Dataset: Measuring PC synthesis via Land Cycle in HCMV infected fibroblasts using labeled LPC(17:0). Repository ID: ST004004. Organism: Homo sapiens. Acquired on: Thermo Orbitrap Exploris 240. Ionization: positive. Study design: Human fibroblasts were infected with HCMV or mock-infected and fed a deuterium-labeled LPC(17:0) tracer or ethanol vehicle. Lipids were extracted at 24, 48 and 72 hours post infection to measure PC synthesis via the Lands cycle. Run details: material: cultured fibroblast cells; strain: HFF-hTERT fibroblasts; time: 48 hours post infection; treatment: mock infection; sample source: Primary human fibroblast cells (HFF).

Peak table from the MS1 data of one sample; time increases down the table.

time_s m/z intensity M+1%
87 1308.3096 7.4e4 -
87 1287.2814 6.9e4 -
87 1325.1722 6.7e4 -
87 1273.3762 6.7e4 -
87 1315.2615 6.4e4 -
87 839.4011 6.3e4 -
87 1312.3033 6.2e4 -
87 755.4593 6.1e4 -
87 455.7185 6.1e4 -
87 771.4948 5.1e4 -
87 1372.0133 5.1e4 -
87 1099.2540 5.0e4 -
87 753.6705 5.0e4 -
88 958.3139 2.6e5 -
88 781.4800 2.1e5 -
88 954.3200 1.7e5 -
88 488.6551 1.7e5 -
88 1301.1117 1.5e5 -
88 1018.2695 1.5e5 -
88 776.5247 1.4e5 -
88 1291.2010 1.2e5 -
88 844.3938 1.2e5 -
88 867.4185 1.2e5 -
88 374.7349 1.1e5 -
88 631.5910 1.0e5 -
88 573.6325 1.0e5 -
88 985.3328 8.4e4 -
88 836.4055 8.1e4 -
88 552.6048 7.9e4 -
88 797.5525 7.4e4 -
88 766.6139 7.3e4 -
88 1072.2351 7.1e4 -
88 869.3793 7.0e4 -
88 753.4620 6.8e4 -
88 1039.2975 6.5e4 -
88 809.4240 6.4e4 -
88 955.8369 6.2e4 -
88 777.9666 6.1e4 -
88 824.9302 5.9e4 -
88 1425.9777 5.9e4 -
88 954.8382 5.8e4 -
88 948.4029 5.7e4 -
88 1064.3205 5.6e4 -
88 871.3759 5.5e4 -
88 556.6423 5.4e4 -
88 773.5667 5.2e4 -
88 1130.1924 5.1e4 -
88 968.3457 4.9e4 -
88 751.4653 4.9e4 -
89 786.4355 3.2e5 -
89 775.4889 3.1e5 -
89 956.3169 2.7e5 -
89 666.5246 2.2e5 -
89 1303.1090 2.1e5 -
89 842.3966 2.0e5 -
89 608.5662 1.8e5 -
89 722.4859 1.7e5 48
89 550.6077 1.6e5 -
89 1299.1150 1.4e5 -
89 372.7379 1.4e5 -
89 771.5696 1.1e5 -
89 1288.2426 1.1e5 -
89 428.6995 1.0e5 -
89 1286.2458 9.8e4 -
89 520.3325 9.5e4 -
89 1297.1910 9.1e4 -
89 635.5852 9.0e4 -
89 799.5495 8.9e4 -
89 752.4640 8.8e4 -
89 1132.1896 8.4e4 -
89 927.3740 8.1e4 -
89 564.3587 8.0e4 -
89 780.9621 8.0e4 -
89 783.4771 7.6e4 -
89 670.5188 7.4e4 -
89 1326.1323 7.0e4 -
89 754.4608 6.9e4 -
89 1320.2170 6.8e4 -
89 1316.0522 6.8e4 -
89 949.8826 6.6e4 93
89 1136.1835 6.6e4 -
89 355.0633 6.4e4 -
89 1292.2364 6.3e4 -
89 665.5263 6.2e4 -
89 752.7090 6.0e4 -
89 1483.9359 5.2e4 -
89 795.5556 5.1e4 -
90 777.4860 3.8e5 17
90 606.5692 2.4e5 -
90 960.3110 1.9e5 -
90 838.4028 1.8e5 -
90 765.5784 1.8e5 -
90 1300.1505 1.7e5 -
90 902.3521 1.6e5 -
90 1298.1534 1.6e5 -
90 788.4325 1.6e5 -
90 896.3611 1.5e5 -
90 783.4400 1.4e5 -
90 668.5219 1.3e5 -
90 492.6491 1.3e5 -
90 810.4222 1.2e5 -
90 1314.0558 1.2e5 -
90 804.5055 1.2e5 -
90 983.3359 1.2e5 -
90 457.7155 1.1e5 -
90 925.3770 1.1e5 -
90 953.3582 1.1e5 65
90 453.8451 1.1e5 -
90 726.4801 9.7e4 -
90 1283.2870 9.3e4 -
90 1020.2665 9.2e4 -
90 1134.1868 9.1e4 -
90 806.5020 9.0e4 -
90 476.3064 9.0e4 -
90 951.3613 8.8e4 58
90 1302.0731 8.6e4 -
90 894.3640 8.3e4 -
90 517.6710 8.2e4 -
90 728.4771 7.8e4 -
90 792.5968 7.5e4 -
90 1289.2040 7.3e4 -
90 1331.0892 7.3e4 -
90 1284.2479 7.3e4 -
90 608.3850 7.3e4 -
90 1339.0766 7.2e4 -
90 1391.0453 6.9e4 -
90 1322.2138 6.8e4 -
90 1078.2255 6.8e4 -
90 1045.2888 6.6e4 -
90 846.3908 6.6e4 -
90 1310.3068 5.9e4 -
90 814.4161 5.8e4 -
90 957.8330 5.6e4 -
90 602.5752 5.0e4 -
90 778.9653 4.9e4 -
91 396.8015 1.9e5 52
91 1307.1022 1.1e5 -
91 1290.2391 1.1e5 -
91 1333.0860 1.1e5 -
91 812.4192 9.9e4 -
91 575.6295 9.3e4 -
91 802.5086 9.0e4 -
91 1294.1593 8.7e4 -
91 779.9637 8.5e4 -
91 486.6579 8.0e4 -
91 964.3047 7.6e4 -
91 869.4154 7.5e4 -
91 751.5018 7.0e4 -
91 841.3983 6.9e4 -
91 544.6167 6.7e4 -
91 1370.0166 6.6e4 -
91 1010.2814 5.7e4 -
91 231.0839 5.7e4 -
91 257.0995 1.4e5 -
91 344.2277 1.3e5 -
91 509.8854 1.2e5 -
91 981.3388 8.1e4 -
91 1074.2319 8.0e4 -
91 1364.0258 6.5e4 -
91 1294.2332 6.5e4 -
91 1330.1270 6.5e4 -
91 215.0890 6.3e4 -
91 305.1570 6.0e4 -
91 1313.2646 5.2e4 -
92 520.1687 1.8e5 -
92 904.3491 8.4e4 -
92 952.3231 7.7e4 -
92 785.4370 7.0e4 -
92 1076.2289 6.7e4 -
92 588.4091 6.5e4 -
92 258.8177 6.0e4 -
93 679.5109 1.4e5 -
93 340.7611 1.4e5 -
93 1041.2945 1.1e5 -
93 1012.2783 8.7e4 -
93 231.1203 7.1e4 -
93 685.2835 6.4e4 -
93 261.1307 5.8e4 -
94 353.2223 2.0e5 30
94 217.1046 1.9e5 -
94 289.1620 1.2e5 -
94 213.1097 1.1e5 -
94 209.0784 1.0e5 -
94 273.1308 9.8e4 -
94 322.2488 7.4e4 -
94 813.4179 6.9e4 -
94 577.6266 6.3e4 -
94 251.0885 5.2e4 -
95 283.1750 1.7e5 -
95 388.2541 1.1e5 -
95 432.2802 1.1e5 -
95 327.2013 1.1e5 -
95 691.5464 9.3e4 -
95 510.3871 8.1e4 -
95 566.6713 5.6e4 -
95 686.2872 4.9e4 -
95 811.4574 1.5e5 -
95 217.1069 8.5e4 -
95 1328.1296 7.7e4 -
95 987.3297 7.4e4 -
95 376.7321 6.4e4 -
95 794.4672 5.0e4 -
96 807.4632 1.7e5 -
96 331.1726 8.9e4 -
96 230.1080 7.8e4 -
96 1103.2472 7.0e4 -
96 929.3709 6.6e4 -
96 704.6428 5.8e4 -
96 301.1257 5.4e4 -
96 820.5600 5.0e4 -
97 228.1787 1.9e5 -
97 521.1720 8.2e4 -
97 318.1775 7.9e4 -
97 508.7128 6.0e4 -
97 259.1514 5.4e4 -
97 392.7956 5.2e4 -
98 367.1321 1.3e5 -
98 201.0905 9.9e4 -
98 515.6741 8.8e4 -
98 245.0976 8.0e4 -
98 813.4545 7.3e4 -
98 402.8242 5.2e4 -
99 403.2303 1.3e5 -
99 226.9515 1.2e5 -
99 233.0782 9.8e4 -
99 238.1413 9.5e4 -
99 251.0887 8.2e4 -
99 258.1360 8.1e4 -
99 644.6875 6.9e4 -
99 694.6137 5.9e4 -
100 809.4604 1.9e5 -
100 434.6906 1.0e5 -
100 433.2068 7.9e4 -
100 229.1410 6.4e4 -
100 425.2144 6.3e4 -
100 800.5006 6.0e4 -
100 235.0940 3.4e5 -
100 239.0890 1.2e5 -
100 333.1308 8.5e4 -
100 424.2174 5.5e4 -
101 315.1777 5.6e5 12
101 287.1464 5.0e5 14
101 345.1882 3.7e5 19
101 259.1323 2.9e5 -
101 271.1515 2.2e5 -
101 356.2794 2.1e5 -
101 316.1777 1.8e5 -
101 233.0784 1.5e5 -
101 249.1573 1.4e5 -
101 241.1046 1.2e5 -
101 255.1202 1.0e5 -
101 335.1253 9.7e4 -
101 227.1254 9.2e4 -
101 329.1569 9.1e4 -
101 271.1151 8.5e4 -
101 251.0889 7.9e4 -
101 281.1358 7.1e4 -
101 363.1989 5.7e4 -
102 317.1741 6.4e5 -
102 257.1359 3.0e5 -
102 470.2019 2.1e5 -
102 216.1287 2.1e5 -
102 382.2799 2.0e5 -
102 251.1253 1.8e5 -
102 398.2748 1.7e5 -
102 209.1648 1.7e5 -
102 375.2160 1.6e5 -
102 359.2041 1.5e5 -
102 413.2661 1.3e5 -
102 243.1202 1.2e5 -
102 223.0941 1.2e5 -
102 475.3253 1.1e5 -
102 431.0947 1.1e5 -
102 285.1307 9.1e4 -
102 455.1887 8.9e4 -
102 233.1747 8.4e4 -
102 362.2413 7.6e4 -
102 293.1725 6.6e4 -
102 702.6456 6.4e4 -
102 461.2721 6.1e4 -
102 263.1252 5.6e4 -
103 329.1933 3.5e5 -
103 252.1570 2.7e5 -
103 225.1097 2.1e5 -
103 267.1760 1.8e5 -
103 475.1572 1.4e5 -
103 423.2141 1.4e5 -
103 211.0941 1.3e5 -
103 253.1046 1.2e5 -
103 483.2715 1.1e5 -
103 805.4661 1.1e5 -
103 323.2063 9.9e4 -
103 346.9736 8.0e4 -
103 792.4703 7.0e4 -
103 490.1708 6.7e4 -
103 357.2054 6.4e4 -
103 279.1201 5.5e4 -
103 221.1162 5.1e4 -
103 278.2452 5.0e4 -
104 453.1754 2.3e5 32
104 251.1852 1.0e5 -
104 216.9226 1.0e5 -
104 374.2204 7.1e4 -
105 387.2353 1.0e5 -
105 337.2220 1.0e5 -
105 283.1514 7.6e4 -
105 363.1566 7.2e4 -
105 1302.1470 5.5e4 -
105 207.0991 5.3e4 -
105 281.1747 3.5e5 -
105 237.1097 1.5e5 -
105 381.2483 1.3e5 -
105 473.1441 1.3e5 -
105 295.1513 1.2e5 -
105 250.1777 1.1e5 -
105 245.0784 1.1e5 -
105 324.2380 6.1e4 -
105 414.2695 5.6e4 -
106 226.1801 3.5e5 -
106 447.2927 2.6e5 31
106 373.2196 2.3e5 -
106 282.2038 1.4e5 -
106 363.1777 7.8e4 -
107 281.1019 1.3e5 -
107 450.2333 9.9e4 -
107 313.1620 7.0e4 -
107 249.1464 5.0e4 -
108 425.3108 3.1e5 -
108 209.1148 1.4e5 -
108 381.1672 1.0e5 -
108 377.1934 7.0e4 -
108 283.1881 6.7e4 -
108 307.1514 6.5e4 -
108 1288.2438 5.1e4 -
108 451.2301 4.9e4 -
108 305.1958 4.9e4 -
109 412.2905 3.3e5 -
109 440.3217 1.3e5 -
109 269.1358 1.2e5 -
109 417.2458 7.9e4 -
109 442.2280 7.5e4 -
109 255.1567 6.5e4 -
109 797.5528 5.7e4 -
109 241.1410 5.7e4 -
109 345.1671 5.4e4 -
109 387.1803 5.3e4 -
109 337.2011 5.3e4 -
109 355.0698 5.2e4 -
110 261.1096 2.3e5 -
110 351.2376 1.8e5 -
110 265.1772 1.4e5 -
110 279.1564 1.1e5 -
110 426.3140 8.4e4 -
110 263.1637 6.9e4 -
110 383.2040 6.7e4 -
111 368.2644 2.3e5 17
111 319.1514 1.8e5 -
111 354.2486 1.1e5 -
111 311.1464 7.6e4 -
111 365.1933 6.7e4 -
111 435.2352 6.7e4 -
111 309.1670 6.6e4 -
111 395.2640 6.1e4 -
111 243.0758 5.9e4 -
112 265.1409 1.5e5 -
112 239.1253 1.1e5 -
112 271.1903 1.0e5 -
112 217.0810 8.4e4 -
112 457.7156 6.1e4 -
113 440.2120 4.2e5 32
113 317.1357 2.0e5 -
113 505.3346 2.0e5 -
113 823.3136 9.8e4 -
113 471.2139 6.6e4 -
113 225.1466 6.6e4 -
113 211.1305 6.3e4 -
113 280.1882 5.3e4 -
114 441.2247 2.1e5 -
114 345.2034 1.6e5 -
114 267.1565 8.4e4 -
114 291.1954 8.4e4 -
114 291.1565 6.5e4 -
114 297.1670 6.0e4 -
114 237.1460 2.0e5 -
114 361.1984 1.7e5 -
114 309.2032 1.6e5 -
114 223.1305 1.5e5 -
114 207.1743 1.4e5 -
114 254.2114 1.1e5 -
114 294.2038 1.1e5 -
114 277.1407 1.1e5 -
114 307.1878 9.7e4 -
114 347.1828 9.4e4 -
114 311.2191 9.4e4 -
114 239.1620 8.9e4 -
114 209.1536 7.6e4 -
114 507.1987 6.5e4 -
115 281.1747 2.8e5 23
115 274.2740 2.3e5 -
115 273.0909 1.7e5 -
